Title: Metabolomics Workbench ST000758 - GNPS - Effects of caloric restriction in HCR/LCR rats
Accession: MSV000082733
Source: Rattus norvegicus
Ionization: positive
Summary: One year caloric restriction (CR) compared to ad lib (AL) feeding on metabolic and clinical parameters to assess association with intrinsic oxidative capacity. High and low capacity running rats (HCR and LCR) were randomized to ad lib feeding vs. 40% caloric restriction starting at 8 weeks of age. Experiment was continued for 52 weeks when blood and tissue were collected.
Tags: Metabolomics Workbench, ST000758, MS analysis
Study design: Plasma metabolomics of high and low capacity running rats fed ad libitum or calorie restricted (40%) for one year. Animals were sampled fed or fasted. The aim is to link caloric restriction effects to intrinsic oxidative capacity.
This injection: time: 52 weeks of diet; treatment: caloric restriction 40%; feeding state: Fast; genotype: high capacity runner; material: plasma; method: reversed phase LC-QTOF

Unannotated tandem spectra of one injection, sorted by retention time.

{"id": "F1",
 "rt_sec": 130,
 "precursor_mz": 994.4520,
 "mz": [994.450,977.424,921.363,865.295,545.272,506.244,489.217,433.153,377.091,321.028],
 "int": [46,13,9,13,1,35,100,45,18,2]}

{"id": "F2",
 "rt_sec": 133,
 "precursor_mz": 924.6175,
 "mz": [924.616,864.433,554.252,548.298,546.384,546.351,531.272,487.285,397.185,394.350,393.125,377.326,195.122],
 "int": [17,1,2,3,2,9,8,3,2,100,2,52,23]}

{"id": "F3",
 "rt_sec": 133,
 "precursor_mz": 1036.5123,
 "mz": [1036.510,548.298,547.357,547.269,546.349,531.273,524.379,489.212,411.176,397.200,307.118,263.126,133.064,119.085],
 "int": [33,46,2,3,2,100,1,2,2,5,2,2,1,3]}

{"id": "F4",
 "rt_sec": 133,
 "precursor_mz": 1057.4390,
 "mz": [1057.440,1026.646,997.654,920.456,903.964,570.248,569.229,567.421,532.276,531.264,527.403,527.377,526.372,525.374,524.371,523.722,507.357,185.078,184.072,104.111],
 "int": [23,1,1,1,1,1,100,2,3,3,4,7,22,23,14,2,2,1,4,1]}

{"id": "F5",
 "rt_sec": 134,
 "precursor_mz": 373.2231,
 "mz": [361.118,356.322,356.106,355.244,355.220,333.168,331.218,315.254,315.162,313.202,302.307,302.292,295.196],
 "int": [4,2,4,4,22,2,6,3,2,38,2,3,100]}

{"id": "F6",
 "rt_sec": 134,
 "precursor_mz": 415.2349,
 "mz": [373.226,355.215,331.217,313.205,303.087,295.195,294.260,119.084,98.976],
 "int": [5,19,3,39,1,100,1,2,1]}

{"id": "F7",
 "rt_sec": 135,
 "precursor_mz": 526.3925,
 "mz": [524.685,509.187,508.369,453.124,397.058,327.201,223.051,186.078,185.077,184.074,125.000,104.107,86.098],
 "int": [2,30,12,4,1,4,2,30,46,100,5,1,3]}

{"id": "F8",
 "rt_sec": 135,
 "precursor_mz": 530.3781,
 "mz": [530.379,528.685,471.305,427.280,347.313,341.305,291.287,285.277,274.274,131.008,104.108,86.098],
 "int": [100,1,33,1,6,18,1,1,2,2,1,1]}

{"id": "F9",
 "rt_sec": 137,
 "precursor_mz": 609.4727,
 "mz": [609.466,592.349,553.176,551.425,549.369,543.352,543.334,535.863,421.762,421.271,420.768,364.173,353.234,341.306,313.204,295.193,184.084,184.070,133.077],
 "int": [65,12,24,64,24,62,12,12,5,60,48,10,14,9,51,100,5,19,6]}

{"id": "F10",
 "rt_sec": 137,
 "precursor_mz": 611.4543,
 "mz": [594.466,569.440,558.463,551.431,524.371,506.356,373.226,355.219,354.229,348.191,331.216,313.205,295.194,184.074],
 "int": [1,14,2,100,31,2,2,12,2,1,2,38,77,8]}

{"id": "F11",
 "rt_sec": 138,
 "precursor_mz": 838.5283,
 "mz": [820.544,802.545,582.422,582.386,582.302,547.346,546.357,533.289,532.284,531.280,522.376,518.326,511.286,489.229,453.764,350.330,333.320,333.299,184.073,151.096,133.088,119.086],
 "int": [42,100,8,8,3,4,11,35,6,7,6,2,7,12,16,66,3,9,19,21,3,4]}

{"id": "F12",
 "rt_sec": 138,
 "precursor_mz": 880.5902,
 "mz": [844.508,820.566,819.554,818.575,818.546,623.355,623.332,622.336,580.340,562.319,548.300,546.343,531.273,524.370,411.179,397.203,350.334,350.317,333.295,263.128,133.065,119.084],
 "int": [4,56,8,8,6,3,5,4,3,4,48,5,100,4,5,8,6,5,7,4,3,7]}

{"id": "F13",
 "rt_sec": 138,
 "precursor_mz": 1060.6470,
 "mz": [1060.638,1047.774,1047.694,804.582,804.564,803.579,798.546,797.535,562.351,546.336,538.380,530.381,527.362,525.376,524.399,524.372,199.095,198.087,184.073,104.106],
 "int": [2,14,16,3,14,2,2,4,1,9,1,100,9,6,9,29,3,3,2,7]}

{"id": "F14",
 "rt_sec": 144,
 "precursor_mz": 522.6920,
 "mz": [520.674,506.363,504.352,477.210,339.297,184.072,104.108,86.105],
 "int": [8,35,23,5,2,100,21,4]}

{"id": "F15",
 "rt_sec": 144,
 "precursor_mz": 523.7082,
 "mz": [506.360,447.287,341.305,258.110,184.074,166.063,125.000,104.108,86.097,60.083],
 "int": [42,3,7,3,100,2,6,21,4,1]}

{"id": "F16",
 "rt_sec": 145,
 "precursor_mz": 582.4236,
 "mz": [582.422,524.370,506.359,184.073,104.107],
 "int": [12,100,6,11,2]}

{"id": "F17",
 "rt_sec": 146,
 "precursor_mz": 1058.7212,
 "mz": [1058.719,1055.318,1048.737,1047.732,966.609,797.037,546.349,538.388,525.378,524.370,104.107],
 "int": [100,1,2,26,1,1,3,1,1,7,1]}

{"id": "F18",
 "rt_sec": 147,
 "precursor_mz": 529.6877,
 "mz": [511.374,471.303,470.307,426.276,341.311,187.080,186.077,185.076,160.015,130.009,104.108,86.098],
 "int": [3,24,100,9,16,8,4,2,6,3,12,3]}

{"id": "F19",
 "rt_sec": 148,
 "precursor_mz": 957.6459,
 "mz": [957.650,954.584,945.483,901.486,901.420,816.521,816.022,805.529,675.207,617.174,616.177,616.166,563.334,562.325,547.364,546.355,488.282,487.275,104.107],
 "int": [100,1,4,1,1,26,11,2,4,7,1,3,1,6,12,30,1,8,7]}

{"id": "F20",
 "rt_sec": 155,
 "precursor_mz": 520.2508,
 "mz": [520.258,506.218,503.337,503.231,477.227,459.207,447.179,447.164,433.152,377.089,321.029,254.983,241.066,223.046,184.072,175.014,147.021,104.106],
 "int": [25,1,1,94,2,1,2,2,45,100,33,1,1,1,3,2,7,1]}

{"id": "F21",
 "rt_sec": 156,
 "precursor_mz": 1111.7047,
 "mz": [1111.713,1081.056,974.967,695.346,659.303,659.274,654.326,638.292,637.308,581.241,546.351,525.182,487.280,475.400,475.374,475.347,475.310,475.267,474.279,469.120,393.091,337.024],
 "int": [6,1,1,2,2,4,4,2,36,55,100,36,6,1,3,3,5,1,2,4,13,14]}

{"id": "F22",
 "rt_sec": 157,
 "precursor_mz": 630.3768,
 "mz": [630.375,609.314,608.813,600.314,599.846,599.809,546.369,531.325,531.266,479.299,429.080,397.198,371.108,307.127,307.115,297.085,281.044,240.098,181.030,133.063,119.084,100.112],
 "int": [100,5,4,55,2,13,2,1,51,4,6,25,1,1,2,3,1,5,2,3,9,5]}

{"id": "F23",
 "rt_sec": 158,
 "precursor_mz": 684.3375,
 "mz": [667.329,661.323,655.889,643.313,639.306,624.332,622.333,562.323,555.296,429.091,355.072,220.173,219.174,184.075,164.114],
 "int": [6,100,2,86,3,2,3,1,7,9,6,2,9,4,1]}

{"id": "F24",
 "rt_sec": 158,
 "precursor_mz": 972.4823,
 "mz": [972.481,655.333,654.332,638.309,637.305,581.242,525.179],
 "int": [19,1,28,3,100,16,2]}

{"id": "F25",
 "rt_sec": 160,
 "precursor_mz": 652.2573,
 "mz": [644.307,643.304,637.299,635.290,581.227,579.231,184.073],
 "int": [4,1,9,100,2,16,28]}

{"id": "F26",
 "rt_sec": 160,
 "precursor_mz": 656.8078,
 "mz": [656.809,654.333,640.316,639.311,638.307,637.305,584.250,583.249,582.244,581.240,527.185,526.183,525.181,471.122,470.125,395.091,394.091,393.083,339.027,338.025,337.023],
 "int": [2,1,6,100,3,11,2,43,11,4,10,5,1,2,1,2,2,1,1,2,2]}

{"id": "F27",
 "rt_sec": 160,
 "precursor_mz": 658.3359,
 "mz": [658.343,641.314,640.315,639.307,638.307,637.317,637.296,585.251,584.251,583.244,582.239,529.190,528.189,527.182,472.124,396.102,339.028,338.031],
 "int": [21,100,6,3,3,1,2,25,11,5,2,5,3,1,1,2,2,1]}

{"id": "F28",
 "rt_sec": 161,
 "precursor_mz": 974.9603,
 "mz": [974.959,966.451,735.289,660.294,659.285,657.337,656.334,655.339,654.329,641.314,640.312,639.312,638.307,637.302,584.266,583.246,582.242,581.244,526.185,525.180,393.089,337.023],
 "int": [75,3,1,3,65,2,7,11,20,4,14,29,43,100,2,3,7,17,1,4,1,1]}

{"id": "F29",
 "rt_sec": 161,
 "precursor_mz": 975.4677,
 "mz": [975.462,972.381,966.944,945.495,660.287,659.285,658.346,657.157,656.343,655.332,654.330,642.316,641.323,640.315,639.309,638.308,637.302,584.254,583.245,582.245,581.241,525.184],
 "int": [87,2,6,1,43,83,1,2,2,10,18,1,3,9,12,55,100,2,2,8,18,2]}

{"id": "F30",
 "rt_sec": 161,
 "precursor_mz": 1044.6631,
 "mz": [1044.666,1014.445,984.548,984.519,975.973,975.938,975.913,975.429,974.929,974.431,660.295,659.276,654.331,637.307,581.247,581.233,408.368,408.228,391.342,391.278,195.123],
 "int": [13,3,3,10,2,1,1,3,18,3,2,1,14,34,1,1,100,1,47,2,20]}

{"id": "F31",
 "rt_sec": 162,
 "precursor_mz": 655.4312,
 "mz": [639.318,638.306,637.304,636.260,582.244,581.242,526.183,525.180,470.121,469.116,394.090,393.086,338.027,337.024],
 "int": [3,100,8,2,41,15,14,7,3,2,3,4,2,4]}

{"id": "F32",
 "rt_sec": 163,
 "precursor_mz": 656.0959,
 "mz": [640.315,639.310,638.307,637.302,583.248,582.245,581.243,527.185,526.181,525.179,394.089,393.087,338.027,337.023],
 "int": [2,100,17,3,33,15,2,7,5,1,1,1,1,1]}

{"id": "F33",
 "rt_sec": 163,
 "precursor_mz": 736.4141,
 "mz": [736.407,734.075,734.022,714.268,676.411,676.335,676.278,676.228,658.433,639.316,638.308,637.300,600.807,583.245,582.244,581.240,527.188,100.112],
 "int": [100,1,1,1,1,1,1,1,1,1,1,1,1,2,1,1,1,9]}

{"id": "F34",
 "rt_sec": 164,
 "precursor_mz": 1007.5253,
 "mz": [1007.521,990.627,965.516,947.511,946.505,945.512,737.276,736.274,725.410,724.407,655.334,654.327,638.302,637.303,581.240,371.304,370.300,369.295,354.337,354.191,336.326,88.112],
 "int": [21,10,4,23,3,4,5,4,5,68,4,24,9,100,14,4,7,7,12,20,3,4]}

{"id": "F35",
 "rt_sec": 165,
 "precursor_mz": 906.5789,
 "mz": [906.576,888.549,874.617,870.547,846.607,846.574,756.484,676.264,660.294,659.288,637.306,581.244,553.252,531.290,525.182,469.123,393.091,376.323,337.029,337.016,270.279,184.079],
 "int": [100,1,1,1,2,3,1,1,1,1,25,18,10,1,9,3,3,5,2,1,48,2]}

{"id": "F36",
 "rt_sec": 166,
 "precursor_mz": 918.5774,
 "mz": [918.577,676.257,659.292,637.304,635.276,581.246,531.272,525.184,469.114,337.023,282.278],
 "int": [78,1,1,100,3,28,3,3,1,2,6]}

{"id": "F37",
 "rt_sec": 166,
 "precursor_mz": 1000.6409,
 "mz": [1000.640,724.403,654.332,637.300,616.164,581.254,531.271,364.343,347.316,151.097,133.088],
 "int": [45,1,2,6,1,1,1,100,46,39,1]}

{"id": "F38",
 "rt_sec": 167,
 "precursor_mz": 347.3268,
 "mz": [347.324,330.092,287.227,244.982,227.008,165.046,151.098,89.068,89.058],
 "int": [26,14,27,25,24,5,100,7,26]}

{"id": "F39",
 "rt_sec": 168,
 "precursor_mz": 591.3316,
 "mz": [591.335,589.436,532.277,531.269,529.786,455.208,443.191,397.198,383.180,354.174,308.124,295.194,264.124,184.073,177.126,135.080,120.089,119.087,60.066,60.058,59.089,59.063],
 "int": [100,1,9,1,1,1,3,1,2,1,1,1,1,1,10,7,1,3,2,1,1,15]}

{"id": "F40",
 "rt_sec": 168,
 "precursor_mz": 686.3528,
 "mz": [686.358,669.332,626.341,613.272,557.194,369.184,313.119,283.115,184.071,181.029],
 "int": [21,100,1,15,3,5,2,1,2,1]}

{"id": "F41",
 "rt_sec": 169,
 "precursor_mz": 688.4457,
 "mz": [671.428,671.362,671.334,628.364,615.302,615.274,554.269,553.274,531.263,503.301,483.363,397.209,369.184,367.342,184.073],
 "int": [4,8,72,9,4,10,15,9,6,5,7,3,14,8,100]}

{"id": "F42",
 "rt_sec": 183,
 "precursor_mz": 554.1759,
 "mz": [554.173,537.147,519.132,445.117,420.192,419.183,371.101,355.069,299.057,297.080,285.009,281.052,267.001,225.044,223.063,207.033],
 "int": [19,9,5,5,13,9,100,62,6,5,6,20,16,3,23,5]}

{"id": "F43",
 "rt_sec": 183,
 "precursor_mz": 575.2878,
 "mz": [558.273,531.254,519.264,515.209,470.962,463.012,433.529,433.151,392.898,377.095,366.911,335.174,321.026,297.139,279.117,271.206,223.046,215.147,213.162,199.021,193.047,143.144],
 "int": [2,6,3,2,3,2,2,100,1,21,3,14,7,2,10,11,5,2,2,5,3,6]}

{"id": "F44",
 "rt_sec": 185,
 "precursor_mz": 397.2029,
 "mz": [397.202,380.217,355.248,285.170,274.971,263.125,256.956,250.080,207.100,199.109,159.123,150.025,149.023,135.079,133.065,119.085,113.131,101.060,91.060,83.052,59.064,55.060],
 "int": [100,8,7,6,2,14,4,3,4,5,2,11,20,3,10,58,2,3,3,3,2,2]}

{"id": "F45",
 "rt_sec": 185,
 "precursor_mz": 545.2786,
 "mz": [545.278,485.305,485.275,435.169,425.260,425.181,379.105,361.102,229.003,183.041,165.030,131.027],
 "int": [43,1,2,100,4,1,10,2,32,14,4,1]}

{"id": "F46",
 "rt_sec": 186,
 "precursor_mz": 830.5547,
 "mz": [830.552,812.540,794.526,548.324,548.297,531.274,397.199,307.119,263.127,184.073,133.063,119.086],
 "int": [100,17,5,1,2,26,2,1,1,10,1,2]}

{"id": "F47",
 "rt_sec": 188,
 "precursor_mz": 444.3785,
 "mz": [444.381,427.313,427.300,409.360,402.261,384.254,383.257,383.236,360.248,342.243,341.235,328.225,324.229,323.227,323.198,315.176,310.210,309.220,269.203,185.117,98.977,59.062],
 "int": [10,1,2,3,11,24,4,2,3,45,11,3,100,25,1,4,8,2,1,3,2,2]}

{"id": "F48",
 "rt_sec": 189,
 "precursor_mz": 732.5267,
 "mz": [732.526,714.496,673.412,673.358,672.512,671.522,670.562,636.154,614.496,613.344,612.494,612.469,547.307,448.274,447.274,388.212,327.228,314.204,313.202,221.128,184.074,177.091],
 "int": [100,1,2,2,15,2,2,1,2,1,7,1,3,2,1,2,2,1,1,1,3,12]}

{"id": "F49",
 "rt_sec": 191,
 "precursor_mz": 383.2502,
 "mz": [383.252,359.249,341.237,325.273,323.226,98.976],
 "int": [34,3,42,1,100,1]}

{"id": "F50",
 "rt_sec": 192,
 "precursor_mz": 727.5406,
 "mz": [727.540,685.528,667.520,625.506,607.498,443.269,401.255,383.250,341.237,327.221,323.226,309.211],
 "int": [11,4,100,2,13,23,1,8,4,5,8,11]}

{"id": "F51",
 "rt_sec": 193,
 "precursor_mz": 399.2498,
 "mz": [399.247,381.324,381.302,353.322,341.208,341.194,338.968,299.164,296.292,285.173,271.123,256.964,199.073,155.033,147.123,145.098,101.104,98.988],
 "int": [100,8,4,5,10,3,3,40,6,5,3,1,15,6,5,8,4,4]}

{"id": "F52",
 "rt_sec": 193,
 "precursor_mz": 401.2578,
 "mz": [383.326,360.227,341.231,323.227,301.134,289.067,157.098,135.116,117.066],
 "int": [29,11,19,100,8,45,9,7,7]}

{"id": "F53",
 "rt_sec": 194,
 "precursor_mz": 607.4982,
 "mz": [607.496,478.325,435.252,359.243,341.236,323.225,322.190,219.176,163.014],
 "int": [97,12,2,4,40,100,1,8,1]}

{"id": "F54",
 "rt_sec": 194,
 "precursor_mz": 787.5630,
 "mz": [787.561,727.535,725.192,685.537,667.515,653.499,635.490,607.491,475.292,461.279,443.268,401.259,383.246,327.221,309.209,184.074],
 "int": [94,50,1,1,21,10,7,3,1,6,100,7,10,5,16,1]}

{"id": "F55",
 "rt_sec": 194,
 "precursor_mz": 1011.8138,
 "mz": [1011.810,951.788,727.538,685.527,667.518,653.502,635.488,401.257,383.247,327.221,309.209],
 "int": [100,4,14,4,95,3,3,2,2,2,4]}

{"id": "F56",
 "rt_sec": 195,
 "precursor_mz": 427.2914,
 "mz": [410.370,409.341,409.322,385.320,385.279,371.207,367.313,367.268,343.275,325.278,325.252,324.334,311.242,307.256,307.239,293.236,175.043,153.089,149.024,59.072],
 "int": [29,15,7,11,81,42,28,59,27,31,100,25,25,62,25,18,78,9,13,3]}

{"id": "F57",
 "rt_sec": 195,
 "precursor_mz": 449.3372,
 "mz": [414.296,407.256,393.073,393.064,389.260,372.100,368.334,367.285,104.992,97.062,59.062],
 "int": [12,46,12,35,97,47,6,100,19,3,78]}

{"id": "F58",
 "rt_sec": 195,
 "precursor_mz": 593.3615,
 "mz": [593.360,576.351,576.170,533.313,475.294,419.267,419.238,363.175,307.109,307.096,251.064,251.043],
 "int": [100,8,3,3,20,3,19,29,11,1,1,3]}

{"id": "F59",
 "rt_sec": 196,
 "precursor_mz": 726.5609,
 "mz": [726.550,691.435,685.488,668.524,667.520,666.537,608.495,607.506,442.286,441.208,382.297,382.271,382.258,381.297,381.248,368.311,341.235,327.290,327.221,324.239,323.222,184.074],
 "int": [31,10,50,10,100,30,32,14,21,11,7,7,33,10,10,10,15,16,7,7,24,25]}

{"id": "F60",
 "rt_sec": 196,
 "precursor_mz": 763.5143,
 "mz": [763.510,727.546,727.503,667.521,653.498,635.493,616.191,579.480,475.310,419.346,419.251,419.230,419.212,401.263,383.247,341.227,327.218,309.209,184.075],
 "int": [100,22,3,16,28,19,1,3,2,2,1,2,2,17,11,1,9,16,1]}
